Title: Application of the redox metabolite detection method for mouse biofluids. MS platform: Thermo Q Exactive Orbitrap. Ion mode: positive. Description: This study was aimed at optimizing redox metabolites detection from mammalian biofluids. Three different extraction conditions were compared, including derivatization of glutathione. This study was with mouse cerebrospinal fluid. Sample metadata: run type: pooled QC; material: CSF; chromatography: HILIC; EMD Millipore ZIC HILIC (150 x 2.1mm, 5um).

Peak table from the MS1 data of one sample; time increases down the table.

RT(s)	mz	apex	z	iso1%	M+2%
469	227.200	1.8e4	-	-	-
470	266.962	3.8e4	-	-	-
470	159.065	2.3e4	-	-	-
472	244.118	2.8e4	-	-	-
472	444.308	2.6e4	-	-	-
472	162.076	2.5e4	-	-	-
472	333.300	2.2e4	-	-	-
472	239.225	2.2e4	-	-	-
472	527.435	2.0e4	-	-	-
472	166.065	1.9e4	-	-	-
473	356.222	2.5e4	-	-	-
473	236.113	2.3e4	-	-	-
473	112.087	1.7e4	-	-	-
475	166.107	3.9e4	-	-	-
475	198.112	3.5e4	-	-	-
475	752.513	3.5e4	-	-	-
475	367.022	3.3e4	-	-	-
475	610.983	2.9e4	-	-	-
475	452.394	2.8e4	-	-	-
475	426.210	2.6e4	-	-	-
475	191.111	2.5e4	-	-	-
475	139.087	2.4e4	-	-	-
475	191.128	2.3e4	-	-	-
475	292.035	2.1e4	-	-	-
475	167.082	1.8e4	-	-	-
475	201.160	1.7e4	-	-	-
476	182.033	3.7e4	-	-	-
476	208.191	3.1e4	-	-	-
476	118.065	2.4e4	-	-	-
478	601.523	2.9e4	-	-	-
478	207.124	2.6e4	-	-	-
478	445.120	2.4e4	-	-	-
478	195.138	2.1e4	-	-	-
479	241.059	2.8e4	-	-	-
479	284.331	2.6e4	-	-	-
479	127.123	2.6e4	-	-	-
479	256.175	2.5e4	-	-	-
479	378.357	2.5e4	-	-	-
479	334.338	2.5e4	-	-	-
479	182.012	2.5e4	-	-	-
479	272.258	2.4e4	-	-	-
479	425.364	2.4e4	-	-	-
479	131.086	2.2e4	-	-	-
479	209.165	2.0e4	-	-	-
479	154.123	2.0e4	-	-	-
479	388.342	1.9e4	-	-	-
481	277.179	3.9e4	-	-	-
481	165.113	3.8e4	-	-	-
481	216.018	3.5e4	-	-	-
481	278.247	3.2e4	-	-	-
481	355.284	3.1e4	-	-	-
481	658.509	3.0e4	-	-	-
481	123.080	2.7e4	-	-	-
481	395.017	2.6e4	-	-	-
481	128.071	2.6e4	-	-	-
481	197.154	2.5e4	-	-	-
481	196.126	2.4e4	-	-	-
481	496.420	2.4e4	-	-	-
481	230.175	2.3e4	-	-	-
481	319.284	2.1e4	-	-	-
481	275.164	2.1e4	-	-	-
481	88.112	2.0e4	-	-	-
481	120.044	1.9e4	-	-	-
481	540.447	1.9e4	-	-	-
481	170.154	1.9e4	-	-	-
481	109.076	1.8e4	-	-	-
481	319.078	1.7e4	-	-	-
482	396.986	3.2e4	-	-	-
482	194.049	3.0e4	-	-	-
482	287.221	3.0e4	-	-	-
482	214.253	2.7e4	-	-	-
482	135.080	2.5e4	-	-	-
482	235.154	2.3e4	-	-	-
482	189.123	2.2e4	-	-	-
482	234.134	1.9e4	-	-	-
482	226.107	1.8e4	-	-	-
484	273.976	3.4e4	-	-	-
484	127.112	2.4e4	-	-	-
484	194.154	2.4e4	-	-	-
484	263.000	2.3e4	-	-	-
484	876.798	1.9e4	-	-	-
484	141.066	1.8e4	-	-	-
485	333.010	3.9e4	-	-	-
485	340.267	3.6e4	-	-	-
485	175.108	3.5e4	-	-	-
485	240.964	2.7e4	-	-	-
485	298.922	2.7e4	-	-	-
485	180.102	2.5e4	-	-	-
485	154.097	2.3e4	-	-	-
485	221.138	2.3e4	-	-	-
485	174.112	2.2e4	-	-	-
485	300.201	1.9e4	-	-	-
487	293.174	2.6e4	-	-	-
487	220.177	2.6e4	-	-	-
487	489.360	2.4e4	-	-	-
487	168.150	2.2e4	-	-	-
488	172.097	3.5e4	-	-	-
488	222.112	3.3e4	-	-	-
488	535.265	3.1e4	-	-	-
488	239.128	2.7e4	-	-	-
488	372.319	2.5e4	-	-	-
488	249.206	2.4e4	-	-	-
488	240.180	2.1e4	-	-	-
490	140.107	2.0e4	-	-	-
491	202.990	3.2e4	-	-	-
491	137.046	2.0e4	-	-	-
494	124.112	3.1e4	-	-	-
494	251.070	3.0e4	-	-	-
494	115.112	2.7e4	-	-	-
494	317.149	2.6e4	-	-	-
494	322.258	2.4e4	-	-	-
494	157.086	2.2e4	-	-	-
494	600.467	2.2e4	-	-	-
494	376.306	2.0e4	-	-	-
494	153.139	1.9e4	-	-	-
494	189.149	1.8e4	-	-	-
494	197.117	1.8e4	-	-	-
494	136.076	1.7e4	-	-	-
494	88.112	1.7e4	-	-	-
496	686.200	2.9e4	-	-	-
496	220.133	2.8e4	-	-	-
496	275.164	2.6e4	-	-	-
496	99.055	2.4e4	-	-	-
496	444.404	2.1e4	-	-	-
496	270.279	2.1e4	-	-	-
497	124.040	3.2e4	-	-	-
497	334.338	2.5e4	-	-	-
497	221.074	2.3e4	-	-	-
497	122.071	1.7e4	-	-	-
497	262.245	1.5e4	-	-	-
499	144.066	2.6e4	-	-	-
499	760.218	2.4e4	-	-	-
499	223.064	2.4e4	-	-	-
499	164.107	1.7e4	-	-	-
500	244.932	3.6e4	-	-	-
500	550.218	2.4e4	-	-	-
500	210.181	2.4e4	-	-	-
500	478.388	2.3e4	-	-	-
500	126.066	2.3e4	-	-	-
500	376.060	1.9e4	-	-	-
500	277.237	1.8e4	-	-	-
502	96.957	3.1e4	-	-	-
502	208.133	2.5e4	-	-	-
502	341.397	2.5e4	-	-	-
502	120.044	2.1e4	-	-	-
502	224.185	2.0e4	-	-	-
503	144.175	3.2e4	-	-	-
503	180.159	2.5e4	-	-	-
505	109.101	2.9e4	-	-	-
505	122.006	2.9e4	-	-	-
505	120.972	2.8e4	-	-	-
505	91.054	2.0e4	-	-	-
505	203.956	1.9e4	-	-	-
506	274.910	3.3e4	-	-	-
506	236.113	2.2e4	-	-	-
506	355.116	2.1e4	-	-	-
506	422.384	2.0e4	-	-	-
506	203.143	1.7e4	-	-	-
508	140.959	3.1e4	-	-	-
508	247.226	3.1e4	-	-	-
508	242.284	2.8e4	-	-	-
508	471.105	2.8e4	-	-	-
508	489.361	2.6e4	-	-	-
508	384.253	2.1e4	-	-	-
508	180.044	2.0e4	-	-	-
508	167.082	1.9e4	-	-	-
508	126.128	1.8e4	-	-	-
509	162.929	3.8e4	-	-	-
509	268.893	2.5e4	-	-	-
509	111.055	2.1e4	-	-	-
509	377.326	1.9e4	-	-	-
509	103.956	1.5e4	-	-	-
511	322.910	3.8e4	-	-	-
511	448.349	2.7e4	-	-	-
511	156.987	2.5e4	-	-	-
511	122.060	2.2e4	-	-	-
511	226.936	2.2e4	-	-	-
511	193.159	1.9e4	-	-	-
511	229.199	1.8e4	-	-	-
511	100.039	1.8e4	-	-	-
512	212.164	3.1e4	-	-	-
512	153.102	2.5e4	-	-	-
512	436.304	2.3e4	-	-	-
512	274.092	2.0e4	-	-	-
514	225.048	3.3e4	-	-	-
514	185.154	2.9e4	-	-	-
514	300.201	2.8e4	-	-	-
514	374.903	2.6e4	-	-	-
514	425.363	2.4e4	-	-	-
514	136.076	2.4e4	-	-	-
514	141.066	1.7e4	-	-	-
514	149.013	1.6e4	-	-	-
516	181.122	3.1e4	-	-	-
516	230.006	3.1e4	-	-	-
516	284.331	3.1e4	-	-	-
516	127.075	2.8e4	-	-	-
516	202.069	2.4e4	-	-	-
516	136.112	2.4e4	-	-	-
516	665.465	2.4e4	-	-	-
516	235.154	2.3e4	-	-	-
516	103.131	2.2e4	-	-	-
516	262.165	2.2e4	-	-	-
516	294.122	2.2e4	-	-	-
516	449.293	2.1e4	-	-	-
516	319.284	2.0e4	-	-	-
516	88.112	2.0e4	-	-	-
516	249.206	1.9e4	-	-	-
516	137.984	1.9e4	-	-	-
517	263.073	4.0e4	-	-	-
517	425.287	2.9e4	-	-	-
517	445.119	2.9e4	-	-	-
517	332.095	2.8e4	-	-	-
517	255.008	2.8e4	-	-	-
517	138.055	2.6e4	-	-	-
517	278.247	2.3e4	-	-	-
517	444.404	2.2e4	-	-	-
517	153.127	2.2e4	-	-	-
517	183.138	1.8e4	-	-	-
517	129.066	1.6e4	-	-	-
519	100.024	2.5e4	-	-	-
519	191.128	2.1e4	-	-	-
520	180.978	3.5e4	-	-	-
520	208.191	2.5e4	-	-	-
520	153.139	2.4e4	-	-	-
520	203.223	2.1e4	-	-	-
520	200.201	2.1e4	-	-	-
520	120.044	1.9e4	-	-	-
522	211.019	3.5e4	-	-	-
522	74.079	2.8e4	-	-	-
522	388.393	2.6e4	-	-	-
522	212.164	2.4e4	-	-	-
522	322.258	2.3e4	-	-	-
522	236.113	2.2e4	-	-	-
522	209.165	2.0e4	-	-	-
522	205.137	1.9e4	-	-	-
523	557.246	3.9e4	-	-	-
523	156.150	3.7e4	-	-	-
523	165.051	3.3e4	-	-	-
523	306.300	2.7e4	-	-	-
523	219.026	2.2e4	-	-	-
523	165.001	2.2e4	-	-	-
523	546.463	2.1e4	-	-	-
523	96.044	2.0e4	-	-	-
523	126.055	1.8e4	-	-	-
525	316.188	3.6e4	-	-	-
525	125.038	3.0e4	-	-	-
525	464.143	2.8e4	-	-	-
526	236.998	3.8e4	-	-	-
526	234.149	2.2e4	-	-	-
526	760.219	1.9e4	-	-	-
526	193.134	1.8e4	-	-	-
528	123.092	2.1e4	-	-	-
529	280.027	3.3e4	-	-	-
529	174.998	3.1e4	-	-	-
529	305.980	2.6e4	-	-	-
529	189.148	1.9e4	-	-	-
531	101.060	3.7e4	-	-	-
531	414.004	3.3e4	-	-	-
531	164.128	3.2e4	-	-	-
531	138.091	3.2e4	-	-	-
531	139.087	2.2e4	-	-	-
531	275.164	1.9e4	-	-	-
532	164.091	3.5e4	-	-	-
532	395.049	3.0e4	-	-	-
532	435.011	3.0e4	-	-	-
532	333.300	2.4e4	-	-	-
532	211.180	2.3e4	-	-	-
532	236.059	2.1e4	-	-	-
532	234.134	1.9e4	-	-	-
534	379.072	3.8e4	-	-	-
534	616.023	3.6e4	-	-	-
534	282.063	3.1e4	-	-	-
534	457.157	3.1e4	-	-	-
534	405.299	3.0e4	-	-	-
534	103.956	2.6e4	-	-	-
534	120.044	2.3e4	-	-	-
534	152.118	2.2e4	-	-	-
534	489.361	1.9e4	-	-	-
534	254.175	1.9e4	-	-	-
535	132.066	3.5e4	-	-	-
535	177.013	3.0e4	-	-	-
535	126.091	2.5e4	-	-	-
535	173.153	2.4e4	-	-	-
535	285.200	2.0e4	-	-	-
537	571.080	3.7e4	-	-	-
537	759.220	3.7e4	-	-	-
537	142.086	3.2e4	-	-	-
537	125.096	2.7e4	-	-	-
537	482.998	2.7e4	-	-	-
538	500.001	3.8e4	-	-	-
538	114.066	3.7e4	-	-	-
538	549.412	3.1e4	-	-	-
538	230.175	3.0e4	-	-	-
538	189.123	2.7e4	-	-	-
538	216.066	2.6e4	-	-	-
538	193.159	2.3e4	-	-	-
540	252.159	3.6e4	-	-	-
540	318.968	3.0e4	-	-	-
540	172.141	2.1e4	-	-	-
541	612.181	3.7e4	-	-	-
541	400.254	3.3e4	-	-	-
541	154.990	3.2e4	-	-	-
541	594.028	3.2e4	-	-	-
541	382.114	3.1e4	-	-	-
541	194.154	2.6e4	-	-	-
541	124.039	2.6e4	-	-	-
541	237.018	2.1e4	-	-	-
543	386.073	3.9e4	-	-	-
543	575.037	3.7e4	-	-	-
543	210.061	3.6e4	-	-	-
543	180.087	3.5e4	-	-	-
543	474.004	3.3e4	-	-	-
543	191.111	3.3e4	-	-	-
543	240.035	3.3e4	-	-	-
543	154.097	2.6e4	-	-	-
543	112.076	2.6e4	-	-	-
544	214.986	3.9e4	-	-	-
544	389.011	3.6e4	-	-	-
544	404.013	3.5e4	-	-	-
544	89.107	3.4e4	-	-	-
544	368.082	3.3e4	-	-	-
544	154.086	3.3e4	-	-	-
544	233.077	3.2e4	-	-	-
544	317.149	3.2e4	-	-	-
544	95.013	3.1e4	-	-	-
544	279.180	2.9e4	-	-	-
544	425.995	2.7e4	-	-	-
544	105.074	2.6e4	-	-	-
544	111.117	2.4e4	-	-	-
544	262.006	2.3e4	-	-	-
544	176.092	2.1e4	-	-	-
546	422.337	3.3e4	-	-	-
546	217.107	3.1e4	-	-	-
546	209.077	2.4e4	-	-	-
546	396.014	2.1e4	-	-	-
547	377.028	3.5e4	-	-	-
547	107.070	3.3e4	-	-	-
547	376.016	3.2e4	-	-	-
547	432.044	3.2e4	-	-	-
547	232.997	2.3e4	-	-	-
549	616.022	3.7e4	-	-	-
549	394.027	2.8e4	-	-	-
550	220.999	3.9e4	-	-	-
550	102.055	3.6e4	-	-	-
550	364.342	2.7e4	-	-	-
550	103.131	2.3e4	-	-	-
550	156.102	2.2e4	-	-	-
552	170.118	3.3e4	-	-	-
552	610.005	3.3e4	-	-	-
552	326.070	3.2e4	-	-	-
552	138.055	2.9e4	-	-	-
553	533.387	3.1e4	-	-	-
553	140.126	3.1e4	-	-	-
553	809.026	3.0e4	-	-	-
553	452.394	3.0e4	-	-	-
553	197.154	2.5e4	-	-	-
555	135.080	2.6e4	-	-	-
555	115.075	2.5e4	-	-	-
555	140.107	2.5e4	-	-	-
555	220.177	2.4e4	-	-	-
555	367.059	2.4e4	-	-	-
555	345.077	2.3e4	-	-	-
556	389.054	3.4e4	-	-	-
556	120.044	3.3e4	-	-	-
556	208.191	3.0e4	-	-	-
556	665.465	2.7e4	-	-	-
556	432.237	2.7e4	-	-	-
556	221.074	2.5e4	-	-	-
556	177.013	2.5e4	-	-	-
556	270.315	2.4e4	-	-	-
556	127.112	2.4e4	-	-	-
556	262.017	2.3e4	-	-	-
556	249.108	2.1e4	-	-	-
556	183.160	2.1e4	-	-	-
556	116.016	2.1e4	-	-	-
556	158.190	2.0e4	-	-	-
556	267.097	2.0e4	-	-	-
558	360.977	3.7e4	-	-	-
558	520.436	3.6e4	-	-	-
558	400.305	3.2e4	-	-	-
558	153.102	3.2e4	-	-	-
558	99.055	2.9e4	-	-	-
558	125.038	2.9e4	-	-	-
558	686.200	2.7e4	-	-	-
558	408.368	2.3e4	-	-	-
558	384.253	2.1e4	-	-	-
558	111.117	2.1e4	-	-	-
559	125.096	3.1e4	-	-	-
559	366.109	2.3e4	-	-	-
559	284.294	2.3e4	-	-	-
559	285.200	2.0e4	-	-	-
561	577.413	3.6e4	-	-	-
561	477.397	3.0e4	-	-	-
561	103.956	2.8e4	-	-	-
561	264.967	2.7e4	-	-	-
561	159.157	2.7e4	-	-	-
561	191.066	2.4e4	-	-	-
561	126.091	2.1e4	-	-	-
561	178.131	2.1e4	-	-	-
561	305.980	2.1e4	-	-	-
